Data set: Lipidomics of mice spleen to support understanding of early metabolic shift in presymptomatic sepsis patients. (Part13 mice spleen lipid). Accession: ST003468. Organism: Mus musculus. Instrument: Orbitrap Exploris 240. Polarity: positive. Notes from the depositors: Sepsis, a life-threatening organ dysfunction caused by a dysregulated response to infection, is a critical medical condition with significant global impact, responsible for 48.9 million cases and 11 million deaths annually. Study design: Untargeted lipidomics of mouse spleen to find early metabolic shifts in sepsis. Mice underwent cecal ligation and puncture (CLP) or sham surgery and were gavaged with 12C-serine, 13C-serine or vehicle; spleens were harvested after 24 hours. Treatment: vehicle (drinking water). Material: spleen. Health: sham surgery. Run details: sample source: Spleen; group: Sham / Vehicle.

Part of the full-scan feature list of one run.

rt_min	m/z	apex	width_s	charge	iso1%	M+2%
13.28	807.218	3.4e5	5	-	-	-
13.28	881.646	3.3e5	3	-	-	-
13.29	773.654	1.7e6	5	1	56	-
13.29	796.585	1.1e6	7	1	81	-
13.29	863.634	6.7e5	5	-	-	-
13.29	767.897	6.6e5	7	-	-	-
13.29	830.730	5.6e5	7	-	-	-
13.29	696.651	5.3e5	5	-	-	-
13.29	771.234	5.0e5	6	-	-	-
13.29	841.369	4.5e5	6	-	-	-
13.29	857.634	4.3e5	8	-	-	-
13.29	777.829	4.2e5	3	-	-	-
13.29	772.453	4.0e5	4	-	-	-
13.29	810.720	3.9e5	5	-	-	-
13.29	856.256	3.7e5	8	-	-	-
13.30	813.684	1.7e6	5	1	51	-
13.30	819.604	9.0e5	10	-	-	-
13.30	822.603	8.6e5	5	-	-	-
13.30	785.582	8.5e5	6	1	45	51
13.30	850.623	8.1e5	4	-	-	-
13.30	761.560	7.3e5	5	-	-	-
13.30	821.605	7.3e5	9	-	-	-
13.30	763.007	7.1e5	5	-	-	-
13.30	1298.344	6.3e5	5	1	84	-
13.30	817.725	6.1e5	7	-	-	-
13.30	743.660	5.8e5	5	-	-	-
13.30	814.223	5.8e5	7	-	-	-
13.30	756.444	5.7e5	7	-	-	-
13.30	1115.332	5.4e5	4	-	-	-
13.30	815.850	5.1e5	6	-	-	-
13.30	771.013	5.0e5	6	-	-	-
13.30	839.492	4.9e5	4	-	-	-
13.30	813.974	4.9e5	8	-	-	-
13.30	939.300	4.8e5	3	-	-	-
13.30	826.983	4.6e5	5	-	-	-
13.30	848.998	4.4e5	4	-	-	-
13.30	776.014	4.4e5	4	-	-	-
13.30	769.346	4.2e5	5	-	-	-
13.30	754.558	4.2e5	7	3	100	-
13.30	900.709	4.1e5	8	-	-	-
13.30	832.237	4.1e5	10	2	83	-
13.30	794.459	4.0e5	5	-	-	-
13.30	852.375	3.8e5	4	-	-	-
13.30	767.788	3.7e5	5	-	-	-
13.30	992.736	3.6e5	10	-	-	-
13.30	854.252	3.2e5	5	-	-	-
13.30	813.604	2.7e5	8	-	-	-
13.31	808.666	2.2e6	4	1	46	-
13.31	1060.255	1.2e6	8	-	-	-
13.31	772.580	1.1e6	7	1	42	-
13.31	776.617	7.4e5	5	1	49	-
13.31	764.674	6.9e5	5	-	-	-
13.31	844.648	6.1e5	5	-	-	-
13.31	788.913	6.0e5	5	-	-	-
13.31	839.618	5.9e5	7	-	-	-
13.31	777.461	5.9e5	8	-	-	-
13.31	839.743	5.8e5	4	-	-	-
13.31	775.574	5.6e5	11	3	91	-
13.31	826.734	5.5e5	5	-	-	-
13.31	798.697	5.4e5	5	-	-	-
13.31	939.099	4.9e5	7	-	-	-
13.31	799.465	4.9e5	5	-	-	-
13.31	800.254	4.8e5	5	-	-	-
13.31	806.969	4.8e5	8	-	-	-
13.31	927.689	4.8e5	10	-	-	-
13.31	1169.363	4.7e5	3	-	-	-
13.31	850.501	4.7e5	7	-	-	-
13.31	832.363	4.6e5	7	-	-	-
13.31	779.130	4.6e5	7	-	-	-
13.31	812.100	4.5e5	5	-	-	-
13.31	771.125	4.4e5	5	-	-	-
13.31	870.640	4.2e5	5	-	-	-
13.31	782.466	4.2e5	7	-	-	-
13.31	1224.326	4.2e5	10	-	-	-
13.31	792.137	4.1e5	5	-	-	-
13.31	888.652	4.1e5	12	-	-	-
13.31	757.558	3.9e5	8	3	128	-
13.31	798.474	3.9e5	7	-	-	-
13.31	948.697	3.8e5	8	-	-	-
13.31	1183.875	3.8e5	8	-	-	-
13.31	809.817	3.7e5	4	-	-	-
13.31	759.672	3.7e5	5	-	-	-
13.31	785.914	3.4e5	4	-	-	-
13.31	850.132	3.0e5	6	-	-	-
13.32	830.651	1.7e6	4	1	55	-
13.32	806.601	1.0e6	8	-	-	-
13.32	795.255	8.2e5	5	-	-	-
13.32	846.623	7.0e5	13	1	59	-
13.32	780.684	5.3e5	3	-	-	-
13.32	821.480	5.3e5	7	-	-	-
13.32	775.791	4.7e5	6	-	-	-
13.32	774.015	4.5e5	5	-	-	-
13.32	828.861	4.2e5	5	-	-	-
13.32	823.107	4.2e5	10	-	-	-
13.32	783.910	4.1e5	8	-	-	-
13.32	819.486	4.1e5	5	-	-	-
13.32	837.740	3.9e5	7	-	-	-
13.32	785.466	3.8e5	8	-	-	-
13.32	854.129	3.5e5	5	-	-	-
13.33	790.583	8.4e5	9	-	-	-
13.33	950.702	6.9e5	6	-	-	-
13.33	784.021	5.4e5	4	-	-	-
13.33	814.486	5.0e5	6	-	-	-
13.33	809.598	4.9e5	7	-	-	-
13.33	770.901	4.9e5	6	-	-	-
13.33	779.019	4.8e5	3	-	-	-
13.33	782.244	4.8e5	7	-	-	-
13.33	785.689	4.6e5	7	-	-	-
13.33	748.552	4.6e5	7	-	-	-
13.33	846.746	4.4e5	10	-	-	-
13.33	856.006	4.3e5	6	-	-	-
13.33	1198.387	3.9e5	7	2	103	-
13.33	877.644	3.8e5	7	-	-	-
13.33	756.226	3.6e5	3	-	-	-
13.33	919.675	3.5e5	6	-	-	-
13.33	780.467	2.9e5	7	-	-	-
13.33	790.250	2.9e5	6	-	-	-
13.34	790.464	7.3e5	8	-	-	-
13.34	826.857	6.3e5	7	-	-	-
13.34	814.596	6.0e5	10	1	56	-
13.34	837.617	5.9e5	8	-	-	-
13.34	796.919	4.9e5	7	-	-	-
13.34	810.348	4.3e5	3	-	-	-
13.34	792.029	4.3e5	5	-	-	-
13.34	848.509	4.3e5	8	-	-	-
13.34	962.715	4.3e5	7	-	-	-
13.34	855.877	4.0e5	4	-	-	-
13.34	962.316	4.0e5	8	-	-	-
13.34	1198.636	3.7e5	6	-	-	-
13.34	808.262	3.4e5	5	-	-	-
13.34	1212.895	3.4e5	8	-	-	-
13.34	892.540	2.7e5	14	-	-	-
13.35	610.540	2.1e6	5	1	37	-
13.35	605.585	9.9e5	4	1	41	-
13.35	626.514	8.1e5	5	-	-	-
13.35	644.598	6.4e5	5	-	-	-
13.35	804.929	5.7e5	8	-	-	-
13.35	835.618	5.1e5	14	-	-	-
13.35	799.923	5.0e5	3	-	-	-
13.35	974.125	4.1e5	5	-	-	-
13.35	766.121	4.1e5	5	-	-	-
13.35	826.609	4.0e5	5	-	-	-
13.35	962.514	3.9e5	8	-	-	-
13.35	973.924	3.6e5	6	-	-	-
13.35	666.579	3.4e5	7	-	-	-
13.35	786.913	3.3e5	6	-	-	-
13.36	570.547	5.1e5	3	-	-	-
13.36	850.253	3.6e5	5	-	-	-
13.36	1224.247	3.4e5	20	-	-	-
13.36	908.670	3.2e5	4	-	-	-
13.36	1227.657	2.9e5	7	-	-	-
13.36	1111.573	2.6e5	5	-	-	-
13.36	762.897	2.6e5	4	-	-	-
13.37	848.619	7.3e5	10	-	-	-
13.37	824.280	6.7e5	4	-	-	-
13.37	892.296	4.3e5	4	-	-	-
13.37	799.810	4.2e5	5	-	-	-
13.37	893.301	4.1e5	5	1	82	-
13.37	791.585	4.0e5	6	-	-	-
13.37	936.267	3.9e5	3	-	-	-
13.37	964.301	3.8e5	3	-	-	-
13.37	804.487	3.7e5	8	-	-	-
13.37	1008.949	3.5e5	7	-	-	-
13.37	834.290	2.9e5	7	-	-	-
13.37	1222.248	2.9e5	13	-	-	-
13.37	864.522	2.7e5	7	-	-	-
13.37	997.542	2.7e5	6	-	-	-
13.37	1227.908	2.7e5	6	-	-	-
13.37	781.911	2.5e5	5	-	-	-
13.38	565.567	1.4e6	8	1	44	-
13.38	638.656	1.1e6	10	1	46	-
13.38	997.341	5.1e5	5	-	-	-
13.38	985.731	4.9e5	8	-	-	-
13.38	1020.760	4.2e5	6	-	-	-
13.38	996.937	3.0e5	4	-	-	-
13.38	1236.261	2.1e5	5	-	-	-
13.39	802.632	7.6e5	7	1	45	-
13.39	1162.284	7.6e5	6	-	-	-
13.39	1065.133	6.9e5	5	1	99	-
13.39	833.614	5.7e5	5	2	86	-
13.39	886.526	4.2e5	3	-	-	-
13.39	1227.405	3.7e5	5	-	-	-
13.39	800.036	3.7e5	7	-	-	-
13.39	783.080	3.7e5	5	-	-	-
13.39	1242.169	3.5e5	6	-	-	-
13.39	1270.939	3.5e5	5	-	-	-
13.39	843.796	3.3e5	4	-	-	-
13.39	725.831	3.2e5	3	-	-	-
13.39	875.646	3.2e5	3	-	-	-
13.39	1009.350	3.2e5	4	-	-	-
13.39	1256.185	3.1e5	11	1	123	-
13.39	927.490	3.1e5	7	-	-	-
13.39	361.366	2.8e5	14	-	-	-
13.39	1180.294	2.7e5	10	-	-	-
13.39	553.407	2.1e5	6	-	-	-
13.39	624.640	2.1e5	7	-	-	-
13.41	758.222	1.9e6	4	1	71	46
13.41	1086.250	1.7e6	5	1	105	103
13.41	802.573	1.3e6	5	1	49	-
13.41	1050.152	1.1e6	5	1	102	74
13.41	1164.283	1.0e6	6	1	67	-
13.41	1067.132	7.7e5	5	1	65	44
13.41	662.572	6.4e5	4	-	-	-
13.41	1008.747	5.1e5	7	-	-	-
13.41	824.555	4.9e5	4	1	58	-
13.41	1027.180	4.2e5	5	1	101	81
13.41	840.650	3.9e5	5	-	-	-
13.41	853.070	3.9e5	5	-	-	-
13.41	794.922	3.9e5	3	-	-	-
13.41	1241.918	3.2e5	5	2	100	-
13.41	1285.698	3.1e5	3	-	-	-
13.41	512.416	3.0e5	14	-	-	-
13.41	818.541	2.6e5	3	-	-	-
13.41	1225.250	1.9e5	6	-	-	-
13.42	804.591	1.5e6	4	1	41	-
13.42	1197.220	1.4e6	19	1	61	40
13.42	799.668	1.2e6	4	1	49	-
13.42	1049.156	8.8e5	6	-	-	-
13.42	800.268	5.5e5	3	-	-	-
13.42	667.528	4.5e5	7	-	-	-
13.42	1020.558	3.8e5	6	-	-	-
13.42	1255.278	3.3e5	14	-	-	-
13.42	1032.167	3.2e5	4	-	-	-
13.42	770.605	3.1e5	5	-	-	-
13.42	1032.366	3.1e5	3	-	-	-
13.42	1031.764	3.0e5	4	-	-	-
13.42	742.414	3.0e5	5	-	-	-
13.42	1031.966	2.9e5	7	-	-	-
13.42	872.648	2.8e5	6	-	-	-
13.42	863.143	2.6e5	6	-	-	-
13.42	1271.184	2.5e5	4	-	-	-
13.42	1237.262	2.5e5	12	-	-	-
13.42	915.881	2.3e5	4	-	-	-
13.42	1115.349	2.3e5	6	-	-	-
13.42	937.128	2.2e5	3	-	-	-
13.43	1194.221	1.8e6	20	-	-	-
13.43	774.637	1.6e6	8	1	55	13
13.43	368.425	6.2e5	21	-	-	-
13.43	670.222	5.9e5	4	1	57	53
13.43	801.269	5.7e5	3	1	64	-
13.43	1043.775	4.7e5	6	-	-	-
13.43	853.302	3.7e5	7	3	94	-
13.43	1043.574	3.6e5	5	-	-	-
13.43	817.192	3.6e5	3	-	-	-
13.43	1055.385	3.3e5	3	-	-	-
13.43	818.196	3.2e5	3	-	-	-
13.43	683.501	3.1e5	3	-	-	-
13.43	882.324	3.1e5	5	-	-	-
13.43	1314.721	2.7e5	5	-	-	-
13.43	1043.975	2.4e5	5	-	-	-
13.44	649.517	5.0e5	3	-	-	-
13.44	644.561	3.9e5	3	-	-	-
13.44	1020.357	3.0e5	6	-	-	-
13.44	1223.330	2.9e5	7	-	-	-
13.44	901.839	2.7e5	5	-	-	-
13.44	702.413	2.6e5	10	-	-	-
13.44	1055.586	2.5e5	5	-	-	-
13.44	1225.327	2.2e5	7	-	-	-
13.44	1054.983	2.0e5	5	-	-	-
13.45	866.664	2.0e6	5	1	57	14
13.45	970.298	4.5e5	3	-	-	-
13.45	1078.399	3.0e5	6	-	-	-
13.45	665.492	3.0e5	5	-	-	-
13.45	1066.590	2.9e5	5	-	-	-
13.45	892.163	2.7e5	6	-	-	-
13.45	1343.741	2.4e5	4	-	-	-
13.45	1328.982	2.3e5	5	-	-	-
13.45	1343.488	2.2e5	4	-	-	-
13.45	1043.372	1.9e5	4	-	-	-
13.46	1134.787	2.9e5	3	-	-	-
13.46	1066.991	2.6e5	5	-	-	-
13.46	882.491	2.6e5	5	-	-	-
13.46	1078.601	2.6e5	4	-	-	-
13.46	438.379	2.4e5	11	-	-	-
13.47	1101.615	3.3e5	5	-	-	-
13.47	1101.817	3.0e5	3	-	-	-
13.47	911.679	2.7e5	3	-	-	-
13.47	921.351	2.5e5	5	-	-	-
13.47	775.723	2.4e5	3	-	-	-
13.47	1090.207	2.3e5	5	-	-	-
13.47	1344.239	1.8e5	4	-	-	-
13.47	702.533	1.8e5	5	-	-	-
13.47	1372.762	1.8e5	4	-	-	-
13.48	670.577	3.4e5	3	-	-	-
13.48	675.534	2.8e5	3	-	-	-
13.48	1079.002	2.6e5	5	-	-	-
13.48	1113.223	2.6e5	4	-	-	-
13.48	792.307	2.4e5	4	-	-	-
13.48	911.178	2.3e5	3	3	84	-
13.48	800.456	2.1e5	3	-	-	-
13.49	989.189	2.3e6	4	-	-	-
13.49	969.208	1.7e6	3	1	51	26
13.49	967.212	1.6e6	3	-	-	-
13.49	1163.284	8.8e5	5	-	-	-
13.49	1176.289	7.8e5	5	1	93	76
13.49	1011.250	5.6e5	3	-	-	-
13.49	877.160	4.9e5	3	1	72	-
13.49	783.874	4.7e5	3	-	-	-
13.49	1025.262	4.4e5	6	-	-	-
13.49	718.611	4.2e5	5	1	56	-
13.49	1084.345	4.1e5	3	1	103	83
13.49	801.655	3.9e5	8	-	-	-
13.49	1010.249	3.8e5	4	-	-	-
13.49	1141.203	3.8e5	3	1	62	-
13.49	808.750	3.4e5	4	-	-	-
13.49	901.671	3.3e5	5	-	-	-
13.49	704.558	3.2e5	4	-	-	-
13.49	1090.408	3.2e5	4	-	-	-
13.49	1078.799	2.9e5	4	-	-	-
13.49	580.567	2.9e5	4	-	-	-
13.49	626.537	2.9e5	5	-	-	-
13.49	808.615	2.4e5	7	-	-	-
13.49	1155.182	2.3e5	4	1	116	-
13.49	1124.833	2.2e5	4	-	-	-
13.49	369.428	2.0e5	7	-	-	-
13.50	968.209	1.6e6	3	-	-	-
13.50	1118.222	6.9e5	5	1	89	83
13.50	950.205	4.5e5	5	1	48	-
13.50	1175.283	4.2e5	5	-	-	-
13.50	1174.286	2.8e5	5	-	-	-
13.50	1113.425	2.7e5	4	-	-	-
13.50	1125.233	2.6e5	4	-	-	-
13.50	1136.642	2.4e5	4	-	-	-
13.50	554.176	2.2e5	11	-	-	-
13.50	940.364	2.2e5	4	-	-	-
13.51	850.670	1.1e6	7	1	68	-
13.51	1148.251	4.8e5	3	-	-	-
13.51	850.271	4.3e5	7	1	61	-
13.51	1166.281	3.7e5	5	-	-	-
13.51	964.781	2.5e5	10	1	74	-
13.51	1288.272	2.2e5	5	-	-	-
13.51	1148.450	2.1e5	3	-	-	-
13.51	817.327	1.9e5	5	-	-	-
13.52	824.653	1.7e6	6	1	55	-
13.52	548.504	1.3e6	6	1	43	-
13.52	998.291	7.6e5	4	1	90	87
13.52	569.433	6.0e5	5	1	27	-
13.52	288.922	4.8e5	20	-	-	-
13.52	1284.275	2.5e5	9	1	110	-
13.52	576.535	2.2e5	6	-	-	-
13.52	1341.334	1.9e5	7	-	-	-
13.54	862.288	1.4e6	3	1	75	62
13.54	980.333	1.4e6	3	1	86	78
13.54	818.194	1.3e6	3	1	69	40
13.54	817.193	1.3e6	3	-	-	-
13.54	945.199	1.1e6	3	1	70	77
13.54	930.222	5.9e5	3	1	91	-
13.54	929.222	5.1e5	3	-	-	-
13.54	951.287	3.7e5	4	-	-	-
13.54	950.285	2.9e5	3	-	-	-
13.54	1221.345	2.3e5	7	-	-	-
13.54	1160.261	2.3e5	4	-	-	-
13.54	653.553	2.1e5	6	-	-	-
13.54	1447.159	2.0e5	5	1	100	-
13.55	686.572	7.1e5	3	1	66	-
13.55	667.527	6.7e5	3	1	47	-
13.55	707.500	3.7e5	5	-	-	-
13.55	1222.334	3.3e5	13	-	-	-
13.55	657.507	2.5e5	5	-	-	-
13.55	424.363	2.2e5	9	-	-	-
13.55	629.512	2.1e5	3	-	-	-
13.56	730.574	2.0e6	5	1	45	12
13.56	662.572	8.2e5	4	1	37	-
13.56	691.529	6.1e5	3	-	-	-
13.56	752.559	5.0e5	6	1	67	-
13.56	1388.192	4.4e5	3	1	70	44
13.56	683.501	3.2e5	3	-	-	-
13.57	1058.254	1.1e6	6	1	94	99
13.57	1007.343	1.0e6	3	-	-	-
13.57	908.280	9.9e5	3	-	-	-
13.57	909.279	9.5e5	3	-	-	-
13.57	990.242	7.1e5	3	-	-	-
13.57	1115.317	5.7e5	3	-	-	-
13.57	686.440	4.7e5	22	-	-	-
13.57	665.461	4.0e5	20	-	-	-
13.57	614.484	3.0e5	9	-	-	-
13.57	372.102	2.2e5	4	-	-	-
13.58	1008.355	1.8e6	3	1	77	69
13.58	828.692	3.7e5	3	-	-	-
13.59	892.298	1.8e6	3	1	88	76
13.59	889.233	6.8e5	7	-	-	-
13.60	876.685	1.7e6	5	1	50	-
13.60	806.606	1.4e6	5	1	52	-
13.60	826.668	1.1e6	5	-	-	-
13.60	1371.361	8.4e5	4	-	-	-
13.60	445.120	4.3e5	7	-	-	-
13.61	1147.194	2.3e6	3	-	-	-
13.61	203.086	2.2e6	5	-	-	-
13.61	359.028	2.1e6	4	1	28	-
13.61	355.070	2.1e6	3	-	-	-
13.61	824.616	1.9e6	3	-	-	-
13.61	1149.194	1.7e6	3	-	-	-
13.61	903.654	1.5e6	4	1	67	-
13.61	268.978	1.5e6	4	-	-	-
13.61	285.010	1.1e6	3	-	-	-
13.61	897.637	1.0e6	4	-	-	-
13.61	287.086	8.9e5	3	-	-	-
13.61	286.586	8.8e5	3	-	-	-
13.61	1132.305	7.5e5	3	-	-	-
13.61	610.625	5.7e5	10	-	-	-
